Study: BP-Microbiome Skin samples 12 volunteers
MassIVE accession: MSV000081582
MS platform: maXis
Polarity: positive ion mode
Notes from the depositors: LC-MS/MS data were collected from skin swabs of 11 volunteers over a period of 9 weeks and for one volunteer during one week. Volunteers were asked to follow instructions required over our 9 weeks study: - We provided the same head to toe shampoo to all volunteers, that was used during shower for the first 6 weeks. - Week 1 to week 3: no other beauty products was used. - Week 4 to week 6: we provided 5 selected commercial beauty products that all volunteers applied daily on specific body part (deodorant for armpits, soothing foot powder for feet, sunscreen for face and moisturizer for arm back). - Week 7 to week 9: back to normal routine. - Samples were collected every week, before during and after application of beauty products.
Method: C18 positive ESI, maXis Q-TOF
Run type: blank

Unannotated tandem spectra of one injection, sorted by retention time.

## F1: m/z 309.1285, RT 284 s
Mass	309.1297	284.1378	169.0475	277.8726	117.0857	247.0562	306.9435	291.1611	194.8449	213.8553	269.0750	185.1314	196.9569
Int.	100	52	49	43	42	40	40	32	32	32	30	25	5

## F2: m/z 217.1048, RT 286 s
Mass	217.1025	127.0694	202.1750	167.0683
Int.	100	39	20	19

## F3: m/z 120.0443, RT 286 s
Mass	102.9707	111.0392
Int.	100	80

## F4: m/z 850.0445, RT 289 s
Mass	675.9930	850.0372	177.1159	808.9960	352.8168	289.9345	254.9715	808.9653	800.8828	783.1193	506.0174	246.9220	607.0732	439.9822
Int.	100	52	44	37	34	33	30	30	27	26	25	25	25	24

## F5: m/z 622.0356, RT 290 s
Mass	311.0113	553.7690	305.0066	509.9110	455.9797	401.0548	245.9403	337.0991	294.9764	575.7753	475.7906	290.9272	212.9115	540.0031
Int.	100	85	84	84	79	78	73	72	67	64	63	61	60	60

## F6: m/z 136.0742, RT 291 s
Mass	136.0757	116.9674	94.0385
Int.	100	86	53

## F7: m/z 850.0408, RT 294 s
Mass	808.0089	850.0394	636.7136	575.7085	455.1268	655.9648	809.0014	725.0587	462.8787	583.9808	438.9735	718.7397	431.9376	761.3087
Int.	100	53	44	43	38	37	37	36	35	35	33	33	32	32

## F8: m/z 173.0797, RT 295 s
Mass	173.0775	97.9693	155.1026	90.9052
Int.	100	49	44	43

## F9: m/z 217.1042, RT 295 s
Mass	217.1042	199.1673
Int.	100	30

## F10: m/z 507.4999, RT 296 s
Mass	507.4953	208.9588	442.9229	443.1530	389.9531	431.9418	452.5053	456.2430	498.5499	498.9894	498.4833	246.9283	480.2242	311.1866
Int.	100	54	53	52	51	50	48	47	44	43	41	39	38	37

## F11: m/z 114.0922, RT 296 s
Mass	114.0914	94.0482
Int.	100	7

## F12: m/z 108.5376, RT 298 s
Mass	98.5129	90.5246	97.0309	108.5353	99.4864	101.7438
Int.	100	34	29	19	14	9

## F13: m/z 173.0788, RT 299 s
Mass	173.0805	114.0920	154.9787	151.9372	142.9651	153.9879	146.9744	129.9700	139.8962
Int.	100	95	58	44	40	32	31	29	5

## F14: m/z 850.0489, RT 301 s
Mass	808.0049	544.1040	680.7680	231.0894	314.8799	234.9649	532.1229	360.8873	723.8066	643.1056	370.9957	378.8214	756.8118	540.7009
Int.	100	46	46	45	45	44	44	41	40	39	37	37	37	36

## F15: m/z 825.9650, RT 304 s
Mass	825.9657	693.9577	581.9449	478.9483	245.8983	263.9116	436.8059	791.8779	583.9662	709.8873	744.3226	469.9068	266.8068	778.0255
Int.	100	29	22	19	18	16	16	16	16	15	15	15	15	14

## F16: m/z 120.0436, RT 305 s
Mass	108.5373	108.5166	111.0370
Int.	100	75	75

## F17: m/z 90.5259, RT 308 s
Mass	88.0221	88.5232
Int.	100	52

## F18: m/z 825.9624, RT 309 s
Mass	140.0656	245.8922	479.9716	695.9570	459.9620	523.8046	383.0703	488.0499	626.6904	275.9704	355.9119	737.7800	703.8410	789.9774
Int.	100	97	92	90	89	77	76	76	72	69	69	69	68	65

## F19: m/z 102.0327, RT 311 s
Mass	88.0263	88.9764
Int.	100	38

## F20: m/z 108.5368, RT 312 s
Mass	98.5129	96.9840	97.5153	98.0106	98.5258	89.5079
Int.	100	46	43	38	34	32

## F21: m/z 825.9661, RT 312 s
Mass	825.9648	293.1593	271.0222	449.9208	822.0117	426.8704	809.9043	300.9820	244.9298	316.8939	337.8990	247.9414	247.8882	309.8273
Int.	100	29	29	27	27	26	25	24	23	23	21	21	20	20

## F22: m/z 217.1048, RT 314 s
Mass	217.1043	157.9654	75.9396	205.0629	173.0804	215.0811	181.1149	197.0155	155.1397	193.0011	197.0936
Int.	100	40	32	28	28	27	27	25	23	23	7

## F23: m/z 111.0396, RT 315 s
Mass	104.0975	99.0189	100.0344
Int.	100	86	20

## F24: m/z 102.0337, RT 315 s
Mass	79.0188	88.0226	97.0309	86.0620	88.9033
Int.	100	75	65	40	10

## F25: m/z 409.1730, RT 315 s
Mass	386.9202	279.9942	389.2073	389.8155	231.1951	269.1304	373.2889	156.9077	325.9647
Int.	100	83	76	70	63	63	63	46	37

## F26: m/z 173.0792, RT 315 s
Mass	173.0809	100.0762	75.0482	153.9780	132.9331
Int.	100	35	27	24	13

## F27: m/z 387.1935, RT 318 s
Mass	175.0155	387.1963	306.9051	175.8481	266.9789	275.0693	261.1541	212.1492	353.0518	259.2013	183.0705	120.9855	80.9485	267.0016
Int.	100	65	44	42	40	40	39	39	38	37	37	36	34	34

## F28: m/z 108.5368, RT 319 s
Mass	96.0114	90.9450	87.0053	99.0150
Int.	100	60	38	37

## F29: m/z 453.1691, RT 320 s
Mass	453.1650	438.2116	239.1522	370.9191	203.0636	341.8499	451.1699	305.9065	190.9325	406.9929	396.8060	397.1467	433.8734	447.1125
Int.	100	21	19	19	17	16	16	14	12	11	10	9	8	8

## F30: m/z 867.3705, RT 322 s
Mass	453.1678	454.1707	520.1616	551.8011	437.1943	455.2116	335.2146	481.8766	528.8945	540.9504	646.1087	776.1525	805.3109	511.8747
Int.	100	26	22	21	19	19	18	18	16	16	15	15	15	15

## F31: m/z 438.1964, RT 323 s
Mass	438.1952	301.1822	303.1174	175.1319	363.2441	400.3306	370.8541	230.1475	431.7188	360.2306	117.0212	240.1094	254.0771	255.8675
Int.	100	31	24	20	19	17	15	14	14	13	13	12	12	12

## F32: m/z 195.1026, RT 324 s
Mass	195.1039	167.0764	186.2070	178.9835	95.0476	80.9611	135.0434	136.0874	177.1689	170.9684	89.0609	162.8628	136.0665
Int.	100	88	82	72	58	54	50	48	46	41	40	28	15

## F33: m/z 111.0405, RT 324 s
Mass	97.0290	88.0226	79.0177	111.0381	87.0034	99.0091
Int.	100	84	70	56	52	45

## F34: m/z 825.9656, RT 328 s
Mass	825.9673	471.9736	140.0656	203.0438	378.8950	427.9185	451.9388	225.9176	232.9761	433.9149	284.8891	589.7120	359.9061	477.9527
Int.	100	48	36	36	36	36	35	34	32	30	30	29	28	28

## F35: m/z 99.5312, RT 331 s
Mass	97.0290	88.0241	78.9964
Int.	100	88	39

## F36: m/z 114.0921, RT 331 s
Mass	114.0927	85.7746
Int.	100	6

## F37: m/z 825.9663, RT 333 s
Mass	825.9587	143.0221	373.9270	434.9259	229.9334	263.9020	266.8848	282.8424	425.2126	808.7787	299.9550	373.1470	493.9704	499.0426
Int.	100	31	28	27	25	23	23	23	23	23	21	20	20	19

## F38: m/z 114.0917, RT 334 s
Mass	114.0925	97.0662
Int.	100	11

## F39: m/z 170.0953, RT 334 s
Mass	170.0960	127.0761	132.9308	147.0347	133.9689	151.0759	148.9769
Int.	100	57	54	51	37	25	20

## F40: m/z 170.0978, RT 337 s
Mass	170.0988	153.0125	151.1614	143.9986	151.9789	153.9706	147.0419
Int.	100	35	33	30	29	24	22

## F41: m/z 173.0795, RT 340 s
Mass	173.0769	137.9770	119.9643	145.0382	152.8404	139.9268	156.1094
Int.	100	50	45	44	35	29	14

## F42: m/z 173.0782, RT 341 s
Mass	173.0806	87.0442	149.9856	135.9297	149.9390	145.1292	153.9336	155.1125	155.0778	152.1481
Int.	100	28	25	24	23	20	19	19	19	11

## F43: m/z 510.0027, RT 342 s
Mass	507.4983	197.9990	133.0661	171.0152	498.4877	433.4884	368.0606	505.4093	439.8863	147.0034	290.0022	453.1653	359.2539	198.9653
Int.	100	50	47	46	46	41	39	39	39	37	37	37	36	35

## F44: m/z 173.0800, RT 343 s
Mass	173.0769	118.0687	116.0704	114.0933
Int.	100	35	23	20

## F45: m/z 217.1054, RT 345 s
Mass	217.1033	201.1276	160.0638	115.9847	198.9597	107.0841	169.9457	193.9634	149.0229
Int.	100	45	42	40	39	38	32	32	27

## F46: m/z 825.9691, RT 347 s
Mass	825.9687	102.0709	128.9588	258.9646	411.9330	822.0326	376.9045	171.1816	761.6213	191.0314	267.8698	823.0158	711.9495	472.8939
Int.	100	40	39	34	33	33	28	27	27	27	27	27	26	25

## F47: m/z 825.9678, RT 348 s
Mass	825.9647	822.0118	608.7153	561.9395	247.9196	581.9121	695.9464	316.9541	480.8082	679.0419	176.9942	264.8783	156.0498	226.9467
Int.	100	32	30	26	26	25	24	24	24	23	23	23	22	22

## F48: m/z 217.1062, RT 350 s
Mass	159.0016	163.1319	121.0643	80.9468	180.9919	90.9735	183.1325
Int.	100	98	95	93	89	84	69

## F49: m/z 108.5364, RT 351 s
Mass	98.5138	97.5133	77.3249	99.5300	90.9488	98.5921	99.3615
Int.	100	69	35	33	19	10	5

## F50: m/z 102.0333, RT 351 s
Mass	79.0176	88.0226	91.0455	97.0270
Int.	100	50	37	16

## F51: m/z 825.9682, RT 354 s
Mass	825.9586	235.9807	357.9151	467.7159	334.0181	154.0915	645.0480	711.9707	319.9412	376.8852	357.1392	693.3368	435.2410	448.0588
Int.	100	28	28	27	25	21	21	21	21	21	20	20	20	20

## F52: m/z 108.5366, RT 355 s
Mass	87.0015	96.0095	107.0204	96.0815
Int.	100	96	56	32

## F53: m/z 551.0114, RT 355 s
Mass	526.9805	325.8463	539.5226	469.1530	541.5101	531.1097	227.9750	268.1074	514.3290	307.2188	545.9512	475.0146	320.8629	377.8662
Int.	100	44	43	42	42	41	40	40	38	37	34	33	32	32

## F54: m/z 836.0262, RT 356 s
Mass	140.0679	412.8696	460.9814	434.8471	370.8425	96.9213	435.0088	635.9863	573.1497	790.1671	809.0290	232.0969	577.8713	807.9958
Int.	100	64	61	59	57	49	49	47	46	45	44	41	41	41

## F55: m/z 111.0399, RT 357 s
Mass	99.0150	96.0093	100.0316	109.0215	88.0208	106.0150	86.9998	97.0095
Int.	100	45	44	44	42	40	38	30

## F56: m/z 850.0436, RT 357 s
Mass	850.0460	121.0622	500.7721	666.6862	691.3547	542.9688	715.9606	809.0129	835.4961	225.9356	583.9956	804.6516	807.9965	757.5180
Int.	100	59	50	45	43	42	41	41	41	38	38	38	38	37

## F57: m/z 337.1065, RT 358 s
Mass	337.1075	263.0663	133.0868	211.0187	298.8715	96.8822	321.2656	250.1723	249.9208	284.7549	302.1939	296.9020	315.8897	303.1831
Int.	100	29	28	25	24	23	23	21	19	19	17	16	15	14

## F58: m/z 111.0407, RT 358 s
Mass	100.0106	91.0892	96.0056
Int.	100	50	16

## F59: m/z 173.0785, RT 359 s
Mass	173.0780	114.0594	139.9880	114.0870	149.9418
Int.	100	57	47	42	31

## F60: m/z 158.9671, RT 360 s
Mass	90.9742	131.9698
Int.	100	43

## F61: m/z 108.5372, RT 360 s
Mass	87.0023	96.0016	98.0126	97.0329	81.9335
Int.	100	90	69	60	19

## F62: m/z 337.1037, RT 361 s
Mass	254.2481	319.2943	234.9830	151.0710	335.2108	133.0638	208.9098
Int.	100	79	76	67	54	50	44

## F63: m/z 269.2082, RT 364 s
Mass	269.2099	146.9479	210.9752	173.1013	229.0960	224.9294	226.8717	249.9049	177.0656
Int.	100	21	14	13	13	13	12	9	8

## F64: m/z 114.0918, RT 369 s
Mass	114.0918	95.8108
Int.	100	11

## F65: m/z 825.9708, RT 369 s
Mass	825.9656	247.8841	263.8973	437.2923	790.4632	140.0679	693.9568	824.0361	704.1360	741.8514	360.8419	773.7560	323.9291	620.1279
Int.	100	30	26	25	24	24	23	23	22	21	21	21	20	20

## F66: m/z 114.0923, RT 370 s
Mass	114.0912	113.9278	113.0678	114.1549
Int.	100	10	8	3

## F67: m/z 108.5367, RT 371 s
Mass	98.0146	87.0052	89.9731	88.0244	97.0290
Int.	100	42	37	36	11

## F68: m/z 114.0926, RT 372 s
Mass	114.0904	76.8902
Int.	100	13

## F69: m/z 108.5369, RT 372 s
Mass	98.0156	87.0016	90.9450
Int.	100	89	66

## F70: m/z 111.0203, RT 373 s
Mass	97.0290	98.0086	91.0284	109.0350	94.0135	99.0170	98.9616	106.0354	109.1264
Int.	100	61	59	49	44	43	41	17	10

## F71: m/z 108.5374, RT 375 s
Mass	87.0052	90.9526	97.0250	96.0113	98.0224	88.0244	100.0304
Int.	100	98	88	76	56	32	27

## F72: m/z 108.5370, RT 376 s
Mass	98.5115	98.0145	90.9469	100.5521	100.6139
Int.	100	35	31	18	11

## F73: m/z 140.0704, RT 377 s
Mass	140.0682	114.0891	120.9877	102.9710	115.9740	121.0292	84.9682
Int.	100	69	54	52	39	33	17

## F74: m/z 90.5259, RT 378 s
Mass	88.0238
Int.	100

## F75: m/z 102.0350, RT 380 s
Mass	88.0231	79.0176
Int.	100	50

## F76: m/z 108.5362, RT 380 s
Mass	86.0104	98.0166	95.0088	87.0034	101.0131
Int.	100	76	55	53	53

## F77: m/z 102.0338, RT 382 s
Mass	88.0234	97.0270	79.0176
Int.	100	92	83

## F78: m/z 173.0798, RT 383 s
Mass	173.0805	155.0654
Int.	100	43

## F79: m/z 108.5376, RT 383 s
Mass	98.5117	98.0125	99.5339	104.6925	97.0309	97.5132	101.6655	87.1684
Int.	100	87	60	54	52	33	20	11

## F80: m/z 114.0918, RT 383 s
Mass	114.0916	96.0873
Int.	100	6

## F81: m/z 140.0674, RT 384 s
Mass	140.0709	103.9554	106.0333	97.0641	120.9810	102.9706	84.9608
Int.	100	34	30	29	25	24	21

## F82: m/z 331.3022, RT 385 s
Mass	331.3027	149.0607	210.1845	149.0203	105.0305	167.9222	247.1059	262.9239	295.2184	313.2094	196.8618	290.8894	313.2939	215.1245
Int.	100	71	53	40	33	32	31	31	31	29	28	25	24	19

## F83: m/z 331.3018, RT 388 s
Mass	149.0584	131.0874	273.8966	103.9473	121.0751	161.1041	331.3065	249.1510	308.1322	153.0935	165.0902	329.2341	329.1885	150.0658
Int.	100	60	55	54	54	53	50	46	44	42	42	40	37	35

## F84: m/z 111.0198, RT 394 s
Mass	97.0257	99.0090	109.0183	100.0304	79.0158	89.9976
Int.	100	50	46	42	40	36

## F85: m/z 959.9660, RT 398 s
Mass	959.9591	869.3153	919.0273	915.8418	950.4750	385.2482	845.0325	553.9325	921.9768	174.9397	468.9289	923.8854	547.9409	395.2747
Int.	100	20	19	17	17	15	14	14	13	12	12	12	12	11

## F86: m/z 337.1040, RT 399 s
Mass	337.1062	299.1669	101.0631	166.0905	200.1278	267.1088	280.0973	186.1417	288.8994	335.1780	277.1703
Int.	100	67	56	48	45	41	36	33	32	29	22

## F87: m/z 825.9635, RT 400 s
Mass	825.9581	576.3854	470.9111	198.8613	345.2396	581.9413	472.8459	712.9677	445.0965	338.1142	530.8802	755.0564	788.0721	495.2212
Int.	100	41	32	31	28	28	27	27	24	23	23	23	23	23

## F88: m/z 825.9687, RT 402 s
Mass	825.9617	727.7697	695.9617	809.1968	341.8498	769.2830	287.9810	470.9091	523.9953	485.1508	735.7019	265.8918	357.9172	450.9205
Int.	100	32	31	31	29	27	27	27	26	25	24	23	23	23

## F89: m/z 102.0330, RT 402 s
Mass	97.0308	79.0194	88.0225
Int.	100	82	80

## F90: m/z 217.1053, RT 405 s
Mass	217.1067	113.0657	158.0853	198.0073
Int.	100	34	20	17

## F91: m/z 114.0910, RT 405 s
Mass	114.0923	111.0223
Int.	100	7
